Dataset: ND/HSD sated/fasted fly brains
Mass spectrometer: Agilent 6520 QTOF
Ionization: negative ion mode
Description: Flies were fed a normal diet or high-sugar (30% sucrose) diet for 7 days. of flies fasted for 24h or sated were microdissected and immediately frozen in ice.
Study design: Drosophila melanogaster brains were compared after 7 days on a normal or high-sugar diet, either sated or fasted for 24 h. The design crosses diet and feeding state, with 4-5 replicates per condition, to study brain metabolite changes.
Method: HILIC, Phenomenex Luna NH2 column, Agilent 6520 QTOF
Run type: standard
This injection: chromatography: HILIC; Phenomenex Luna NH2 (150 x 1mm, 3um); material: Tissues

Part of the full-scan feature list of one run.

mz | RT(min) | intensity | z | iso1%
132.937 | 20.53 | 1.2e3 | - | -
362.052 | 20.70 | 1.5e3 | - | -
293.891 | 20.75 | 1.4e3 | - | -
155.947 | 21.03 | 2.4e3 | - | -
414.873 | 21.03 | 1.2e3 | - | -
805.986 | 21.05 | 3.5e4 | 1 | 16
1040.039 | 21.05 | 1.1e4 | 1 | 26
119.036 | 21.05 | 9.7e3 | - | -
705.994 | 21.05 | 3.6e3 | 1 | 15
691.976 | 21.05 | 2.1e3 | - | -
294.888 | 21.05 | 1.6e3 | - | -
794.010 | 21.05 | 1.4e3 | - | -
335.902 | 21.07 | 1.6e3 | - | -
121.130 | 21.12 | 1.3e3 | - | -
1000.924 | 21.15 | 1.3e3 | - | -
194.909 | 21.17 | 1.6e3 | - | -
312.898 | 21.23 | 1.9e3 | - | -
337.898 | 21.28 | 1.6e3 | - | -
275.018 | 21.45 | 9.1e3 | 1 | 9
534.809 | 21.47 | 1.6e3 | - | -
412.824 | 21.55 | 1.6e3 | - | -
194.905 | 21.55 | 1.5e3 | - | -
476.844 | 21.55 | 1.3e3 | - | -
294.886 | 21.58 | 1.6e3 | - | -
364.892 | 21.58 | 1.4e3 | - | -
288.913 | 21.60 | 1.3e3 | - | -
274.880 | 21.70 | 1.3e3 | - | -
191.020 | 21.72 | 8.8e3 | - | -
378.993 | 21.78 | 1.7e3 | - | -
197.040 | 21.82 | 1.6e4 | - | -
116.026 | 21.82 | 2.1e3 | - | -
270.882 | 22.05 | 1.5e3 | - | -
119.036 | 22.07 | 4.2e3 | - | -
312.898 | 22.07 | 2.1e3 | - | -
335.903 | 22.07 | 2.0e3 | - | -
192.904 | 22.07 | 1.5e3 | - | -
186.977 | 22.08 | 1.2e3 | - | -
245.955 | 22.25 | 2.5e3 | - | -
270.880 | 22.25 | 1.6e3 | - | -
167.979 | 22.27 | 3.5e3 | - | -
